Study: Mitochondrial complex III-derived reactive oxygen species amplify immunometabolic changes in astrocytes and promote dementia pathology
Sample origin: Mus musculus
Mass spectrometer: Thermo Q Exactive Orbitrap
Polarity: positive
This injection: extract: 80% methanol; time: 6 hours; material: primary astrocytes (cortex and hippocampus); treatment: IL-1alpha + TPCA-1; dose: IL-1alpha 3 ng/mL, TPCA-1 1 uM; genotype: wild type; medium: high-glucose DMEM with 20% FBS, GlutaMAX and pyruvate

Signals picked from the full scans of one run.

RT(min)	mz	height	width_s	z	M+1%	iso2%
2.84	171.076	3.0e4	67	-	-	-
2.86	130.086	3.1e5	16	1	8	-
2.88	320.294	2.3e5	22	1	23	-
2.88	360.274	1.5e5	11	1	23	-
2.88	86.024	3.2e4	59	-	-	-
2.90	266.172	3.1e5	7	1	13	-
2.90	168.123	3.0e5	7	-	-	-
2.90	302.243	2.6e5	7	-	-	-
2.90	288.216	2.1e5	7	1	15	-
2.90	173.078	1.7e5	5	-	-	-
2.90	358.258	1.3e5	9	1	27	-
2.90	190.089	5.5e4	5	-	-	-
2.90	100.039	5.1e4	272	-	-	-
2.90	300.216	4.2e4	9	-	-	-
2.90	282.146	4.0e4	5	-	-	-
2.90	198.185	3.6e4	7	-	-	-
2.90	133.086	3.4e4	7	-	-	-
2.90	245.186	3.3e4	7	-	-	-
2.93	450.320	1.7e5	12	1	26	-
2.93	432.310	1.2e5	11	1	25	-
2.93	286.201	1.1e5	7	-	-	-
2.93	467.347	9.5e4	13	1	30	-
2.93	414.299	7.5e4	9	-	-	-
2.93	472.302	6.4e4	11	-	-	-
2.93	169.133	5.4e4	11	-	-	-
2.95	206.138	1.2e5	12	-	-	-
2.95	125.090	8.9e4	16	-	-	-
2.97	332.242	1.8e5	9	1	21	-
2.97	248.169	1.6e5	12	-	-	-
2.97	129.102	1.3e5	36	-	-	-
2.97	274.201	9.8e4	12	1	14	-
2.97	230.175	4.3e4	9	-	-	-
2.97	146.019	4.0e4	48	-	-	-
2.97	261.120	3.2e4	47	-	-	-
2.99	74.060	2.3e5	27	-	-	-
2.99	185.059	3.3e4	33	-	-	-
3.01	330.227	4.2e4	14	-	-	-
3.01	533.325	3.8e4	23	-	-	-
3.04	184.181	7.5e4	181	-	-	-
3.04	112.087	3.2e4	92	-	-	-
3.08	79.018	1.2e5	5	-	-	-
3.08	118.082	3.0e4	58	-	-	-
3.10	199.119	5.5e4	167	-	-	-
3.12	81.025	1.1e5	5	-	-	-
3.12	84.057	3.3e4	8	-	-	-
3.12	117.066	3.2e4	58	-	-	-
3.16	243.064	8.6e4	21	-	-	-
3.19	185.023	4.2e4	18	-	-	-
3.19	79.039	4.0e4	14	-	-	-
3.19	226.939	3.6e4	14	-	-	-
3.19	203.038	3.1e4	13	-	-	-
3.21	202.107	4.3e4	44	-	-	-
3.21	204.035	4.1e4	18	-	-	-
3.21	117.102	4.0e4	122	-	-	-
3.23	96.048	1.7e5	19	-	-	-
3.23	393.297	4.2e4	42	-	-	-
3.23	121.047	4.1e4	17	-	-	-
3.25	202.038	3.0e5	21	-	-	-
3.25	239.025	4.4e4	14	-	-	-
3.27	184.060	8.0e4	24	-	-	-
3.27	122.060	3.6e4	260	-	-	-
3.29	123.050	9.8e4	9	-	-	-
3.29	814.685	3.6e4	25	1	49	-
3.31	124.052	1.1e5	10	-	-	-
3.31	203.183	4.5e4	74	-	-	-
3.31	101.003	4.0e4	13	-	-	-
3.31	171.095	3.1e4	62	-	-	-
3.34	79.028	1.8e5	8	-	-	-
3.34	118.088	8.6e4	6	-	-	-
3.34	230.247	5.9e4	46	-	-	-
3.34	118.090	3.4e4	53	-	-	-
3.36	79.025	1.3e5	9	-	-	-
3.36	94.032	1.1e5	48	-	-	-
3.36	119.060	5.0e4	23	-	-	-
3.36	79.040	4.8e4	19	-	-	-
3.36	148.993	4.3e4	67	-	-	-
3.36	123.091	3.6e4	12	-	-	-
3.36	79.041	3.0e4	30	-	-	-
3.38	107.967	1.1e5	64	-	-	-
3.38	79.015	6.0e4	21	-	-	-
3.40	204.123	3.8e4	25	-	-	-
3.40	197.103	3.0e4	10	-	-	-
3.40	136.021	2.9e4	204	-	-	-
3.42	124.052	1.2e5	20	-	-	-
3.42	84.057	3.0e4	16	-	-	-
3.44	164.082	1.0e5	20	-	-	-
3.44	97.040	8.3e4	290	-	-	-
3.44	123.061	5.1e4	21	-	-	-
3.44	161.092	3.6e4	22	-	-	-
3.47	80.948	9.0e4	109	-	-	-
3.47	79.041	3.2e4	24	-	-	-
3.47	123.048	3.1e4	18	-	-	-
3.51	123.062	3.3e4	19	-	-	-
3.55	96.064	3.8e4	267	-	-	-
3.55	84.057	3.6e4	19	-	-	-
3.55	118.082	3.0e4	53	-	-	-
3.58	79.029	2.0e5	20	-	-	-
3.58	336.289	5.1e4	43	-	-	-
3.62	150.058	3.9e4	23	-	-	-
3.66	260.185	3.5e5	45	1	15	-
3.66	167.092	2.8e5	23	1	8	-
3.66	143.081	4.2e4	222	-	-	-
3.66	82.945	3.5e4	89	-	-	-
3.69	147.076	4.1e4	42	-	-	-
3.77	207.081	4.9e4	32	-	-	-
3.82	188.091	4.2e4	25	-	-	-
3.84	126.066	9.5e4	28	-	-	-
3.84	197.103	3.1e4	46	-	-	-
3.91	84.057	3.2e4	11	-	-	-
3.93	250.093	3.8e4	20	-	-	-
3.95	245.099	2.1e5	41	-	-	-
3.95	240.144	7.0e4	45	-	-	-
3.97	223.117	1.0e5	45	-	-	-
3.97	193.108	3.7e4	24	-	-	-
4.00	202.216	4.6e4	34	-	-	-
4.02	302.196	9.6e4	59	1	16	-
4.04	84.057	3.8e4	11	-	-	-
4.04	263.096	3.3e4	28	-	-	-
4.11	134.060	3.7e5	8	-	-	-
4.11	124.076	9.4e4	20	-	-	-
4.13	274.054	3.3e4	20	-	-	-
4.15	170.073	1.0e5	20	-	-	-
4.15	140.082	4.8e4	167	-	-	-
4.17	134.060	3.7e5	11	1	9	-
4.17	153.078	1.0e5	17	-	-	-
4.17	170.088	1.0e5	19	-	-	-
4.17	170.075	8.7e4	15	-	-	-
4.17	172.085	8.6e4	17	-	-	-
4.17	196.077	5.7e4	16	-	-	-
4.17	258.169	4.6e4	44	-	-	-
4.22	214.087	1.0e5	16	-	-	-
4.22	271.166	2.9e4	151	-	-	-
4.24	154.086	4.5e4	33	-	-	-
4.26	79.029	2.2e5	317	-	-	-
4.28	85.076	3.0e4	113	-	-	-
4.28	188.128	2.9e4	44	-	-	-
4.35	272.185	1.8e5	29	1	14	-
4.37	304.211	1.3e5	37	1	19	-
4.39	440.053	4.8e4	25	1	35	-
4.39	456.985	4.4e4	25	-	-	-
4.41	148.097	2.7e5	18	-	-	-
4.44	374.170	8.2e4	77	1	23	-
4.44	459.035	3.2e4	22	-	-	-
4.44	118.082	2.8e4	5	-	-	-
4.46	399.026	2.3e5	25	1	25	-
4.46	283.122	1.8e5	22	-	-	-
4.46	248.169	9.1e4	188	-	-	-
4.46	459.085	6.7e4	22	-	-	-
4.46	415.000	5.7e4	21	1	23	-
4.46	753.083	3.5e4	13	1	53	-
4.48	86.023	3.7e4	192	-	-	-
4.48	174.149	3.3e4	25	-	-	-
4.52	168.065	6.4e4	18	-	-	-
4.63	137.082	3.1e4	103	-	-	-
4.68	84.057	2.9e4	11	-	-	-
4.70	159.076	8.6e4	48	-	-	-
4.70	176.105	3.0e4	118	-	-	-
4.75	118.122	5.0e4	19	-	-	-
4.75	206.117	3.6e4	21	-	-	-
4.83	244.154	1.7e5	20	1	14	-
4.86	84.057	3.2e4	27	-	-	-
4.88	266.138	5.8e4	19	-	-	-
4.88	175.029	5.2e4	16	-	-	-
4.88	204.993	5.2e4	77	-	-	-
4.92	151.061	7.0e4	24	-	-	-
4.92	240.101	5.9e4	19	-	-	-
4.92	164.017	4.0e4	126	-	-	-
4.95	496.339	3.6e4	12	-	-	-
4.95	118.082	3.1e4	33	-	-	-
4.99	283.103	3.2e4	17	-	-	-
5.01	150.112	1.7e5	11	-	-	-
5.08	182.033	7.9e4	180	-	-	-
5.10	160.133	3.4e5	19	1	10	-
5.15	176.037	4.0e4	17	-	-	-
5.17	223.009	3.6e4	108	-	-	-
5.24	251.077	2.3e5	17	-	-	-
5.24	273.059	1.0e5	16	-	-	-
5.24	325.064	3.6e4	15	-	-	-
5.24	289.033	3.2e4	20	-	-	-
5.24	309.130	2.9e4	17	-	-	-
5.28	224.029	6.8e4	13	-	-	-
5.33	84.057	3.4e4	13	-	-	-
5.35	134.117	2.7e5	17	1	7	-
5.35	184.030	3.9e4	166	-	-	-
5.35	257.113	3.0e4	16	-	-	-
5.44	84.057	3.2e4	5	-	-	-
5.46	183.076	2.1e5	15	-	-	-
5.46	137.059	4.6e4	15	-	-	-
5.46	244.066	3.6e4	12	-	-	-
5.48	200.103	3.5e5	15	1	9	-
5.48	222.084	2.0e5	15	1	8	-
5.48	190.050	6.8e4	16	-	-	-
5.48	304.962	3.5e4	108	-	-	-
5.48	118.082	3.2e4	37	-	-	-
5.48	128.143	3.0e4	151	-	-	-
5.53	84.057	3.0e4	9	-	-	-
5.55	276.180	2.6e5	16	1	15	-
5.55	236.095	1.0e5	12	-	-	-
5.55	118.082	3.6e4	53	-	-	-
5.57	128.953	3.3e5	121	-	-	-
5.59	115.086	1.1e5	20	-	-	-
5.64	144.927	7.3e4	123	-	-	-
5.64	84.057	3.2e4	16	-	-	-
5.64	246.127	3.0e4	33	-	-	-
5.64	200.175	2.9e4	20	-	-	-
5.66	170.117	3.9e4	18	-	-	-
5.66	354.238	3.1e4	16	-	-	-
5.68	114.061	1.6e5	7	-	-	-
5.68	114.069	1.5e5	16	-	-	-
5.68	114.060	7.4e4	15	-	-	-
5.68	122.071	3.7e4	115	-	-	-
5.70	158.030	3.6e4	13	-	-	-
5.70	265.106	3.5e4	12	-	-	-
5.73	115.063	3.5e5	13	1	6	-
5.73	177.074	2.2e5	13	-	-	-
5.73	152.022	2.0e5	13	-	-	-
5.73	249.106	1.2e5	12	-	-	-
5.73	237.083	9.0e4	14	-	-	-
5.73	278.059	6.2e4	17	-	-	-
5.73	148.042	6.0e4	15	-	-	-
5.73	360.062	3.6e4	13	-	-	-
5.73	176.037	3.4e4	17	-	-	-
5.75	231.145	7.1e4	13	-	-	-
5.75	228.122	5.9e4	11	-	-	-
5.75	181.031	5.8e4	32	-	-	-
5.75	330.165	4.6e4	13	-	-	-
5.75	255.093	3.8e4	13	-	-	-
5.75	118.082	3.5e4	21	-	-	-
5.75	155.092	3.3e4	14	-	-	-
5.75	173.116	3.0e4	17	-	-	-
5.77	166.072	5.6e4	13	-	-	-
5.79	286.996	5.5e4	110	-	-	-
5.79	162.112	2.9e4	16	-	-	-
5.81	197.128	1.1e5	16	1	13	-
5.81	192.101	5.0e4	20	-	-	-
5.86	329.006	1.6e5	86	-	-	-
5.86	248.004	6.7e4	75	-	-	-
5.86	168.946	3.6e4	101	-	-	-
5.88	139.086	3.1e4	162	-	-	-
5.88	306.941	3.0e4	67	-	-	-
5.90	268.132	5.8e4	12	-	-	-
5.90	412.976	4.6e4	42	-	-	-
5.90	311.020	3.4e4	46	-	-	-
5.92	210.079	1.0e5	14	-	-	-
5.92	308.007	4.3e4	63	1	31	-
5.92	225.038	3.8e4	59	-	-	-
5.92	222.959	3.7e4	116	-	-	-
5.92	269.010	3.3e4	53	-	-	-
5.95	225.020	7.0e4	67	-	-	-
5.95	348.038	5.6e4	60	-	-	-
5.95	352.967	3.4e4	72	-	-	-
5.95	284.959	3.4e4	82	-	-	-
5.97	330.973	6.1e4	71	-	-	-
5.97	240.120	5.3e4	13	-	-	-
5.97	347.004	4.4e4	63	-	-	-
5.97	84.057	3.5e4	11	-	-	-
5.97	219.136	3.5e4	13	-	-	-
5.97	344.980	3.3e4	81	-	-	-
5.99	223.041	1.3e5	58	1	26	-
5.99	288.030	7.9e4	81	1	22	-
5.99	203.006	5.6e4	60	-	-	-
5.99	264.017	5.1e4	70	-	-	-
5.99	350.018	4.6e4	66	-	-	-
5.99	118.082	3.9e4	25	-	-	-
5.99	307.029	3.0e4	53	-	-	-
6.01	199.041	6.0e4	66	-	-	-
6.01	313.000	4.3e4	45	-	-	-
6.01	247.053	3.9e4	74	-	-	-
6.01	226.082	3.3e4	14	-	-	-
6.03	306.028	8.5e4	70	-	-	-
6.08	243.983	6.2e4	51	-	-	-
6.08	263.027	5.3e4	54	-	-	-
6.08	84.057	3.7e4	33	-	-	-
6.08	267.031	2.8e4	70	-	-	-
6.10	241.154	1.9e5	18	1	14	-
6.10	209.052	8.9e4	30	-	-	-
6.12	139.050	2.4e5	14	1	8	-
6.12	121.039	8.9e4	13	-	-	-
6.12	117.113	8.2e4	30	-	-	-
6.12	197.027	7.4e4	16	-	-	-
6.14	229.154	3.6e5	13	1	10	-
6.14	175.045	2.6e5	14	1	14	13
6.14	216.071	1.8e5	14	1	14	18
6.14	167.091	9.7e4	17	-	-	-
6.14	153.090	6.4e4	26	-	-	-
6.14	164.930	5.0e4	118	-	-	-
6.14	293.045	3.8e4	17	-	-	-
6.14	254.027	3.6e4	14	-	-	-
6.14	219.071	3.5e4	16	-	-	-
6.16	249.081	1.1e5	17	1	14	17
6.19	271.063	5.9e4	16	-	-	-
6.19	118.082	4.1e4	41	-	-	-
6.19	118.082	3.5e4	16	-	-	-
6.19	298.114	3.3e4	13	-	-	-
6.30	195.099	9.3e4	17	-	-	-
6.30	138.043	5.3e4	16	-	-	-
6.30	548.290	3.4e4	12	-	-	-
6.32	175.001	1.6e5	16	-	-	-
6.32	127.123	1.0e5	17	-	-	-
6.32	178.072	3.3e4	17	-	-	-
6.34	249.001	7.5e4	83	-	-	-
6.34	167.081	3.6e4	97	-	-	-
6.34	164.143	3.0e4	188	-	-	-
6.36	200.054	2.7e5	14	1	9	-
6.36	181.009	5.3e4	13	-	-	-
6.36	201.039	5.1e4	24	-	-	-
6.36	260.062	3.6e4	14	-	-	-
6.36	332.005	3.6e4	17	-	-	-
6.38	220.044	7.1e4	12	-	-	-
6.38	183.022	6.3e4	16	-	-	-
6.38	241.018	5.3e4	12	-	-	-
6.38	222.041	3.9e4	11	-	-	-
6.38	139.098	3.3e4	20	-	-	-
6.38	200.989	2.9e4	16	-	-	-
6.41	227.080	8.0e4	18	-	-	-
6.41	262.977	7.0e4	93	-	-	-
6.41	102.066	6.3e4	26	-	-	-
6.41	83.021	4.1e4	16	-	-	-
6.41	242.015	3.9e4	18	-	-	-
6.41	200.175	3.8e4	18	-	-	-
6.41	279.068	3.7e4	12	-	-	-
6.41	283.023	3.4e4	16	-	-	-
6.41	351.011	3.4e4	11	-	-	-
6.41	222.012	3.0e4	18	-	-	-
6.43	244.089	2.4e5	12	1	13	15
6.43	202.067	7.3e4	18	-	-	-
6.43	223.052	6.1e4	17	-	-	-
6.43	325.033	6.1e4	17	1	27	-
6.43	244.026	4.9e4	17	-	-	-
6.43	242.047	4.3e4	16	-	-	-
6.43	239.050	3.1e4	12	-	-	-
6.45	186.054	1.2e5	20	-	-	-
6.45	226.084	7.4e4	22	-	-	-
6.45	262.988	5.3e4	16	-	-	-
6.45	143.029	4.2e4	16	-	-	-
6.45	330.026	3.5e4	20	-	-	-
6.45	451.013	3.0e4	13	-	-	-
6.47	178.086	2.1e5	16	-	-	-
6.47	129.102	5.0e4	37	-	-	-
6.47	389.015	3.9e4	49	-	-	-
6.52	165.045	5.5e4	67	-	-	-
6.54	264.107	9.0e4	14	-	-	-
6.54	206.067	2.9e4	90	-	-	-
6.56	210.100	3.5e5	148	1	8	-
6.56	104.992	2.7e5	108	-	-	-
6.56	104.107	2.0e5	13	-	-	-
6.56	112.050	1.9e5	17	-	-	-
6.56	154.044	1.6e5	408	-	-	-
6.56	103.054	1.4e5	5	-	-	-
6.56	330.090	1.2e5	10	1	25	-
6.56	209.051	1.0e5	5	-	-	-
6.56	146.019	8.6e4	137	-	-	-
6.56	118.090	5.4e4	127	-	-	-
6.58	202.155	1.5e5	11	-	-	-
6.58	308.108	9.2e4	9	-	-	-
6.58	228.097	8.3e4	15	-	-	-
6.58	120.102	6.3e4	14	-	-	-
6.58	265.051	6.1e4	50	-	-	-
6.58	118.090	4.8e4	12	-	-	-
6.58	434.064	4.2e4	6	-	-	-
6.58	238.011	2.9e4	8	-	-	-
6.60	352.061	2.1e5	17	1	23	-
6.60	286.150	1.1e5	10	-	-	-
6.60	213.142	6.3e4	469	-	-	-
6.60	292.052	5.7e4	14	-	-	-
6.60	412.069	5.6e4	9	-	-	-
6.60	127.050	3.4e4	205	-	-	-
6.62	166.077	3.8e5	14	-	-	-
6.62	286.089	3.1e5	12	1	13	-
6.62	457.118	1.4e5	14	-	-	-
6.62	152.070	9.0e4	28	-	-	-
6.62	158.081	5.3e4	22	-	-	-
6.62	121.078	5.3e4	5	-	-	-
6.62	77.038	5.1e4	5	-	-	-
6.62	302.063	5.1e4	6	-	-	-
6.62	349.040	4.8e4	22	-	-	-
6.62	127.058	3.8e4	62	-	-	-
6.62	189.123	3.7e4	13	-	-	-
6.62	599.130	3.2e4	6	-	-	-
6.62	138.091	3.1e4	88	-	-	-
6.62	186.043	3.0e4	27	-	-	-
6.62	250.043	2.9e4	15	-	-	-
6.62	169.079	2.9e4	78	-	-	-
6.64	270.058	2.2e5	17	1	18	14
6.64	120.075	1.0e5	16	-	-	-
6.64	183.113	6.5e4	14	-	-	-
6.64	137.071	5.9e4	130	-	-	-
6.64	418.140	4.7e4	14	-	-	-
6.64	250.079	4.1e4	10	-	-	-
6.66	397.110	1.2e5	14	-	-	-
6.66	270.108	8.2e4	15	-	-	-
6.66	504.264	6.6e4	11	-	-	-
6.66	172.152	4.8e4	177	-	-	-
6.66	622.185	4.8e4	12	-	-	-
6.66	250.074	4.6e4	15	-	-	-
6.66	241.227	4.3e4	9	-	-	-
6.66	120.090	4.2e4	12	-	-	-
6.66	142.050	3.8e4	58	-	-	-
6.66	370.109	3.3e4	16	-	-	-
6.66	368.085	3.2e4	14	-	-	-
